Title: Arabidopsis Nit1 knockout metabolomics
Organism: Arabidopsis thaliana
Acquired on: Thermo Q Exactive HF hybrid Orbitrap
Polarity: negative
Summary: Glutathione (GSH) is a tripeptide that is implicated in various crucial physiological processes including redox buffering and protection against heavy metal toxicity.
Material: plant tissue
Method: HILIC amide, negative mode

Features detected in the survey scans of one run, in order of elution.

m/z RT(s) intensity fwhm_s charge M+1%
116.927 103 5.1e5 4 - -
93.045 103 3.2e5 5 - -
152.034 103 2.5e5 8 - -
61.987 104 4.0e6 2 - -
91.002 104 1.7e6 8 - -
288.055 104 5.2e5 4 1 11
165.030 104 4.6e5 3 1 9
101.933 104 2.3e5 4 - -
207.051 104 1.7e6 4 1 8
128.958 104 2.5e5 13 - -
116.927 105 4.9e5 2 - -
84.950 105 4.6e5 3 - -
197.022 105 4.0e5 14 - -
297.138 105 7.8e5 11 1 14
187.061 105 2.4e5 5 - -
100.932 106 1.9e6 17 - -
103.039 106 1.5e6 3 1 5
171.011 106 4.0e5 7 - -
179.055 106 3.2e5 11 - -
260.057 106 3.1e5 4 1 14
195.810 107 7.5e5 30 - -
320.078 107 5.4e5 4 1 19
199.804 107 4.3e5 30 - -
173.045 107 2.5e5 3 - -
101.933 107 2.4e5 11 - -
197.807 108 1.0e6 30 - -
116.927 108 5.4e5 6 - -
389.125 108 3.7e5 5 1 26
323.135 108 3.2e5 4 1 14
111.008 109 3.2e5 8 - -
171.065 109 2.8e5 4 - -
129.018 110 1.9e6 3 - -
159.029 110 1.8e6 2 1 7
237.061 110 4.0e6 11 1 9
227.033 110 3.3e6 10 1 7
191.055 110 1.9e6 8 1 8
161.045 110 8.4e5 9 1 7
141.018 110 4.5e5 8 - -
101.023 110 3.8e5 4 - -
127.003 110 3.4e5 4 - -
142.998 110 3.2e5 12 - -
254.052 110 2.8e5 11 1 8
99.008 111 6.2e5 9 - -
111.008 111 6.1e5 3 1 5
223.036 111 4.9e5 6 1 13
257.819 111 4.3e5 15 - -
208.985 111 3.6e5 14 1 9
89.023 111 3.0e5 3 - -
255.822 111 4.6e5 15 - -
99.008 112 4.8e5 5 - -
255.028 113 2.3e5 5 - -
175.024 114 1.7e6 6 1 7
165.018 114 5.9e5 10 1 9
111.008 114 5.3e5 4 - -
89.023 114 3.6e5 3 - -
183.006 115 3.9e6 3 1 6
110.975 115 1.6e6 4 - -
132.867 115 1.5e6 7 - -
166.050 115 3.0e5 12 1 9
133.013 115 2.4e5 18 - -
551.178 115 2.3e5 9 1 29
91.002 115 1.8e6 11 1 4
299.090 115 3.0e5 3 - -
187.860 116 9.2e5 3 - -
189.857 116 5.2e5 3 - -
415.198 117 6.2e5 4 1 21
146.965 117 3.9e6 2 - -
309.119 117 2.7e6 4 1 12
214.880 117 1.8e6 4 1 2
168.886 117 2.6e5 4 - -
222.830 117 2.5e5 2 - -
432.188 118 6.3e5 3 - -
236.005 118 4.7e5 12 - -
388.074 118 4.0e5 3 1 15
210.025 119 2.1e6 8 1 6
294.047 119 6.8e5 5 1 10
324.057 119 3.5e5 6 1 15
223.872 119 3.0e5 6 - -
364.115 119 3.0e6 4 1 16
326.109 119 2.7e6 4 1 13
301.119 119 1.5e6 4 1 17
161.913 119 9.4e5 2 - -
248.922 119 4.7e5 8 - -
221.874 119 4.6e5 6 - -
134.894 121 4.3e5 9 - -
460.074 121 2.8e5 8 - -
852.259 122 1.5e6 7 1 43
463.146 123 2.3e6 6 - -
61.985 123 2.0e6 6 - -
254.015 123 5.4e5 8 - -
191.019 123 2.7e5 23 - -
161.045 123 2.3e5 3 - -
145.050 123 8.6e5 3 - -
61.995 123 3.3e6 3 - -
62.250 123 2.3e5 7 - -
464.149 124 4.2e5 4 1 16
91.002 124 1.5e6 18 - -
360.094 124 7.7e5 6 - -
151.006 125 4.6e5 3 - -
155.873 126 3.3e5 15 - -
62.583 127 3.8e5 3 - -
61.580 128 3.2e5 2 - -
430.172 128 1.4e6 4 1 17
239.092 128 3.7e5 2 - -
147.029 130 1.9e6 7 - -
175.024 130 5.1e5 5 - -
398.109 130 2.5e5 4 - -
112.045 130 8.4e5 5 - -
306.010 130 3.9e5 4 - -
446.131 130 3.1e5 7 - -
159.918 130 2.9e5 2 - -
431.192 131 2.3e6 5 - -
112.048 131 6.0e5 6 - -
329.088 132 5.6e5 5 - -
61.395 133 9.2e5 7 - -
87.007 133 9.8e5 11 - -
89.023 133 5.1e5 4 - -
200.019 133 3.4e5 10 - -
248.894 134 3.4e6 4 - -
159.886 134 2.5e6 5 - -
188.903 134 2.3e6 5 - -
161.884 134 1.6e6 5 - -
250.892 134 1.3e6 4 - -
359.078 134 1.1e6 4 - -
163.881 134 5.8e5 2 - -
299.892 134 3.8e5 3 - -
415.197 135 3.2e5 3 - -
237.036 135 1.2e6 9 - -
61.396 135 9.4e5 7 - -
236.005 135 4.4e5 10 - -
587.247 135 4.3e5 3 - -
383.074 135 3.2e5 4 - -
741.473 135 3.2e5 3 - -
62.587 136 9.0e5 9 - -
174.040 136 2.0e6 12 - -
84.008 136 6.4e5 9 - -
420.151 137 2.3e6 5 1 22
446.167 137 8.1e5 2 - -
410.167 137 7.0e5 5 - -
61.580 137 5.7e5 2 - -
175.024 137 5.7e5 4 - -
61.580 139 8.0e5 3 - -
62.397 139 7.6e5 7 - -
448.110 139 1.8e6 8 - -
326.109 139 8.1e5 5 - -
396.105 140 3.2e6 6 1 20
61.581 141 5.7e5 4 - -
61.398 142 8.8e5 4 - -
412.082 142 4.3e5 7 - -
164.937 142 3.9e5 4 - -
449.113 142 3.7e5 11 - -
254.015 143 4.3e5 4 - -
288.055 143 3.6e5 5 - -
304.079 144 3.2e6 6 1 14
293.167 144 5.8e5 2 - -
61.400 145 9.6e5 4 - -
286.897 145 5.2e5 6 - -
115.920 145 7.1e5 4 - -
424.137 145 7.1e5 5 - -
182.045 146 1.0e6 6 - -
265.912 146 9.6e5 4 - -
446.167 146 5.9e5 2 - -
191.019 146 3.5e5 5 - -
406.099 146 4.4e5 3 - -
110.975 146 4.4e5 5 - -
61.725 147 6.8e5 6 - -
62.250 147 7.9e5 6 - -
164.937 149 3.8e5 5 - -
61.726 151 7.4e5 5 - -
62.250 151 6.3e5 2 - -
175.024 151 5.8e5 3 - -
432.155 151 2.6e5 5 - -
242.899 151 4.6e5 3 - -
346.078 153 1.8e6 5 - -
61.580 153 9.6e5 3 - -
62.398 153 8.2e5 2 - -
426.072 153 6.7e5 3 - -
61.396 154 1.6e6 4 - -
62.586 154 1.6e6 4 - -
415.100 154 8.6e5 4 - -
162.913 154 7.4e5 2 - -
112.046 154 3.1e5 3 - -
304.079 155 1.6e6 7 - -
61.395 156 1.8e6 11 - -
164.937 156 4.1e5 4 - -
432.188 157 2.0e6 8 - -
195.052 157 1.3e6 4 - -
420.151 157 1.1e6 3 - -
336.057 157 8.5e5 5 - -
103.919 157 7.0e5 3 - -
193.910 157 2.7e5 8 - -
269.907 159 1.3e6 15 - -
362.073 160 1.7e6 6 - -
247.892 160 5.6e5 9 - -
303.887 160 8.2e5 2 - -
62.588 162 1.8e6 8 - -
446.167 163 9.2e5 4 - -
149.912 163 5.4e5 5 - -
62.388 163 2.9e5 7 - -
420.152 164 5.6e5 5 - -
325.061 164 2.4e5 5 - -
396.105 165 1.4e6 3 - -
62.587 166 1.8e6 4 - -
116.927 166 6.4e5 3 - -
200.019 166 5.8e5 4 - -
254.015 166 2.5e5 8 - -
263.016 167 1.4e6 6 - -
303.887 167 9.0e5 6 - -
62.387 167 2.9e5 4 - -
61.590 168 2.8e5 6 - -
100.932 169 3.4e5 11 - -
128.034 170 2.6e6 19 - -
286.897 170 6.1e5 4 - -
324.057 171 2.9e6 5 - -
124.983 171 2.6e6 34 - -
415.049 171 2.4e6 5 - -
265.912 171 1.1e6 5 - -
282.902 171 7.8e5 4 - -
336.057 171 6.9e5 4 - -
149.912 171 6.1e5 5 - -
247.892 171 5.7e5 4 - -
337.130 171 3.4e5 5 - -
242.899 171 3.1e5 7 - -
116.927 171 4.8e5 7 - -
217.035 173 3.3e5 2 - -
61.395 174 2.0e6 4 - -
385.114 178 2.6e6 6 - -
112.027 178 1.8e6 4 - -
112.030 178 9.5e5 4 - -
115.920 178 3.2e5 3 - -
269.907 178 1.8e6 7 - -
61.590 179 5.8e5 4 - -
451.118 179 1.0e6 5 - -
582.183 179 1.0e6 2 - -
386.118 179 6.6e5 3 - -
451.202 180 9.9e5 4 - -
290.063 180 8.8e5 4 - -
200.020 180 3.2e5 3 - -
62.588 181 2.0e6 5 - -
345.047 181 6.6e5 4 - -
61.395 182 2.0e6 7 - -
195.052 183 3.1e5 3 - -
62.399 184 6.6e5 24 - -
237.140 186 1.0e6 3 - -
91.002 186 5.9e5 8 - -
245.895 187 3.8e6 12 - -
560.275 187 3.4e6 3 1 17
62.587 187 2.2e6 9 - -
239.904 187 1.5e6 7 - -
229.080 187 9.7e5 3 - -
181.911 187 2.4e5 4 - -
269.907 187 3.7e6 4 - -
303.887 187 1.3e6 4 - -
282.902 187 9.3e5 3 - -
115.920 187 3.7e5 7 - -
100.932 188 6.7e5 4 - -
193.910 190 5.7e5 11 - -
203.019 190 6.9e5 3 - -
241.911 191 3.5e6 5 - -
240.036 191 1.1e6 5 - -
197.906 191 7.6e5 4 - -
265.912 191 1.2e6 3 - -
211.024 191 2.9e6 5 - -
175.024 191 2.8e6 5 - -
282.902 191 9.1e5 3 - -
116.927 191 6.4e5 3 - -
415.049 192 7.3e5 3 - -
115.919 192 2.3e5 3 - -
61.395 192 2.0e6 5 - -
213.916 193 2.3e6 6 - -
182.045 193 3.7e5 3 - -
162.913 194 5.6e5 4 - -
62.399 194 7.4e5 8 - -
61.590 194 3.9e5 12 - -
193.910 196 2.7e5 2 - -
162.913 196 2.6e5 3 - -
450.199 197 2.5e6 7 - -
269.906 197 1.6e6 2 - -
186.905 197 1.0e6 2 - -
451.202 200 7.1e5 6 - -
408.042 200 6.9e5 5 - -
91.002 200 2.7e5 7 - -
269.907 201 1.8e6 5 - -
186.905 201 1.4e6 5 - -
182.045 201 1.1e6 3 - -
334.011 201 6.9e5 3 - -
345.046 201 1.0e6 5 - -
283.104 201 3.9e5 3 - -
248.894 201 2.8e5 2 - -
62.388 201 3.3e5 5 - -
112.027 202 7.3e5 6 - -
61.579 202 7.3e5 7 - -
197.906 202 8.9e5 6 - -
193.910 202 6.8e5 6 - -
61.395 203 2.3e6 4 - -
231.016 203 6.4e5 3 - -
416.084 203 2.4e6 9 - -
62.588 203 1.9e6 4 - -
385.114 203 1.0e6 6 - -
112.029 203 3.4e5 3 - -
242.899 205 3.2e5 16 - -
62.587 206 2.2e6 20 - -
417.087 206 6.5e5 3 - -
61.590 207 3.3e5 4 - -
61.395 209 2.3e6 6 - -
213.916 209 2.7e6 7 - -
265.912 209 1.1e6 7 - -
188.903 209 3.7e5 15 - -
451.071 209 8.8e5 5 - -
149.912 209 7.7e5 3 - -
282.902 211 1.3e6 7 - -
247.892 211 6.2e5 5 - -
303.887 212 2.7e6 7 - -
257.894 212 3.2e5 5 - -
247.947 214 3.6e6 73 - -
124.983 214 3.1e6 32 - -
240.902 214 2.2e6 7 - -
269.907 214 1.4e6 5 - -
116.927 214 9.3e5 7 - -
164.937 214 7.2e5 3 - -
199.901 214 3.7e5 2 - -
61.590 214 3.6e5 3 - -
193.910 214 3.3e5 3 - -
159.886 214 2.7e5 5 - -
62.588 214 2.3e6 8 - -
61.395 214 2.3e6 7 - -
103.919 214 1.6e6 4 - -
239.903 214 1.5e6 5 - -
197.906 214 1.1e6 1 - -
256.046 214 6.4e5 3 - -
309.101 215 3.5e6 1 - -
281.070 215 2.5e6 1 - -
291.090 215 2.3e6 2 - -
252.088 215 2.0e6 2 - -
426.068 215 1.7e6 1 - -
200.020 215 1.5e6 4 - -
451.071 215 1.4e6 1 - -
265.896 215 1.4e6 1 - -
295.086 215 1.3e6 1 - -
297.138 215 1.0e6 1 - -
289.020 215 8.9e5 1 - -
115.920 215 7.4e5 18 - -
145.013 215 6.7e5 1 - -
742.476 215 6.0e5 2 - -
100.003 215 3.2e6 2 - -
263.016 215 1.8e6 7 - -
397.147 215 7.4e5 6 - -
464.177 215 5.8e5 6 - -
138.019 215 4.8e5 1 - -
247.892 215 4.7e5 3 - -
133.013 215 4.2e5 16 - -
100.932 216 1.8e6 1 - -
115.002 216 1.3e6 2 - -
117.018 216 4.0e5 16 - -
214.880 216 2.4e6 12 - -
216.876 216 7.3e5 9 - -
248.922 216 5.5e5 11 - -
136.891 216 3.7e5 5 - -
89.023 217 1.8e6 2 - -
134.894 217 9.5e5 3 - -
222.830 217 6.7e5 6 - -
224.827 217 6.4e5 7 - -
153.868 217 3.4e5 11 - -
105.018 217 3.1e5 10 - -
133.050 217 2.8e5 3 - -
155.865 217 2.6e5 6 - -
132.867 217 8.7e5 3 - -
133.066 217 2.8e5 7 - -
161.045 217 2.4e5 36 - -
258.043 217 2.3e5 3 1 24
221.045 218 2.1e6 7 1 12
100.932 218 1.8e6 17 - -
91.002 218 1.7e6 2 - -
100.003 218 1.6e6 7 - -
385.114 218 1.4e6 12 1 20
129.018 218 5.7e5 5 - -
101.023 218 4.7e5 15 - -
273.084 218 4.5e5 8 - -
149.045 218 4.2e5 7 - -
218.103 218 4.1e5 12 - -
134.894 219 4.9e5 2 - -
322.093 220 1.9e6 8 - -
146.965 220 1.5e6 9 - -
385.089 220 1.1e6 8 1 17
61.996 220 8.2e5 2 - -
132.867 220 7.8e5 2 - -
636.134 220 2.4e5 4 1 42
61.996 220 7.3e5 5 - -
128.009 221 3.8e5 2 - -
91.002 222 1.7e6 6 - -
132.867 222 8.4e5 7 - -
203.997 222 3.2e5 9 - -
323.097 222 3.0e5 8 - -
210.088 222 2.7e5 8 - -
99.008 223 4.0e5 8 - -
417.087 223 3.6e5 7 1 23
399.093 224 1.9e6 8 1 21
433.208 224 9.3e5 10 1 21
192.033 224 5.3e5 7 - -
152.034 224 5.0e5 17 - -
